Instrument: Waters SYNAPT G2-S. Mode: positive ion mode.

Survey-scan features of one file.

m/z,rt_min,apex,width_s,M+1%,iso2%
179.034,2.93,2.4e3,4,-,-
245.081,2.93,7.9e2,5,-,-
317.102,2.93,6.1e2,4,-,-
228.159,2.93,4.8e2,5,-,-
226.144,2.95,3.5e3,5,-,-
255.065,2.95,2.8e3,7,-,-
431.096,2.95,5.6e2,6,-,-
394.197,2.96,1.0e3,6,-,-
413.202,2.96,9.6e2,7,-,-
207.100,2.96,8.3e2,5,-,-
251.139,2.96,7.2e2,7,-,-
279.171,2.96,4.9e2,8,-,-
182.119,2.96,4.0e2,6,-,-
130.050,2.99,4.4e3,6,-,-
241.144,2.99,2.3e3,5,-,-
151.076,2.99,2.1e3,5,-,-
130.065,2.99,1.8e3,7,-,-
330.136,2.99,1.3e3,4,-,-
111.081,2.99,1.2e3,4,-,-
248.131,2.99,9.4e2,4,-,-
161.098,2.99,9.1e2,6,-,-
109.065,2.99,8.2e2,5,-,-
297.168,2.99,7.5e2,5,-,-
221.117,2.99,5.3e2,6,-,-
225.110,2.99,5.1e2,9,-,-
223.132,2.99,4.7e2,11,-,-
239.128,2.99,4.4e2,8,-,-
166.086,2.99,4.4e2,5,-,-
374.253,2.99,4.0e2,5,-,-
266.139,3.01,4.7e3,5,-,-
125.096,3.01,3.6e3,5,-,-
191.143,3.01,2.2e3,6,-,-
133.102,3.01,2.0e3,6,-,-
167.107,3.01,1.9e3,8,-,-
149.096,3.01,1.5e3,6,-,-
264.121,3.01,1.4e3,6,-,-
139.112,3.01,1.1e3,11,-,-
407.167,3.01,1.1e3,4,-,-
137.096,3.01,1.1e3,5,-,-
269.172,3.01,8.5e2,12,-,-
265.107,3.01,7.6e2,5,-,-
286.166,3.01,6.1e2,6,-,-
195.138,3.01,5.5e2,8,-,-
194.081,3.01,4.8e2,13,-,-
461.108,3.01,4.5e2,4,-,-
231.136,3.01,4.4e2,5,-,-
205.085,3.01,3.8e2,16,-,-
385.186,3.03,6.4e2,5,-,-
173.060,3.03,3.4e2,7,-,-
237.148,3.04,5.0e3,5,13,-
447.092,3.04,4.5e3,5,25,-
271.060,3.04,3.3e3,9,-,-
219.138,3.04,2.8e3,5,-,-
251.162,3.04,2.8e3,5,-,-
209.154,3.04,1.2e3,8,-,-
555.047,3.04,1.1e3,4,-,-
211.169,3.04,8.7e2,7,-,-
295.152,3.04,6.2e2,7,-,-
266.175,3.04,3.9e2,7,-,-
457.087,3.06,6.0e3,4,-,-
308.104,3.06,4.4e3,4,-,-
107.049,3.06,3.3e3,4,-,-
309.111,3.06,3.0e3,4,-,-
133.065,3.06,2.9e3,4,-,-
662.155,3.06,2.7e3,3,-,-
365.101,3.06,2.1e3,4,-,-
339.122,3.06,1.7e3,3,-,-
245.154,3.06,6.2e2,16,-,-
199.021,3.06,4.9e2,3,-,-
411.155,3.08,3.9e3,3,-,-
193.158,3.08,7.5e2,6,-,-
246.044,3.08,5.5e2,4,-,-
321.169,3.08,4.8e2,5,-,-
188.072,3.08,4.5e2,3,-,-
547.068,3.09,5.7e3,5,-,-
464.067,3.09,2.8e3,4,-,-
244.028,3.09,1.7e3,5,-,-
302.196,3.09,8.9e2,4,-,-
144.081,3.09,4.8e2,21,-,-
267.122,3.09,4.1e2,8,-,-
181.087,3.11,2.4e3,6,-,-
471.088,3.11,1.3e3,4,-,-
376.222,3.11,7.2e2,6,-,-
113.987,3.11,6.0e2,7,-,-
293.041,3.11,3.9e2,16,-,-
132.081,3.11,3.6e2,10,-,-
209.116,3.11,3.4e2,20,-,-
237.123,3.13,6.4e3,4,-,-
279.134,3.13,3.8e3,4,-,-
195.113,3.13,1.3e3,4,-,-
150.092,3.13,1.2e3,4,-,-
413.214,3.13,6.9e2,8,-,-
204.102,3.15,1.1e3,4,-,-
1132.451,3.15,8.1e2,6,51,-
1132.785,3.15,7.8e2,6,112,-
242.138,3.15,3.3e2,4,-,-
222.113,3.15,3.1e2,16,-,-
859.242,3.16,5.3e3,7,-,-
226.144,3.16,5.1e3,4,17,-
401.123,3.16,3.8e3,5,30,-
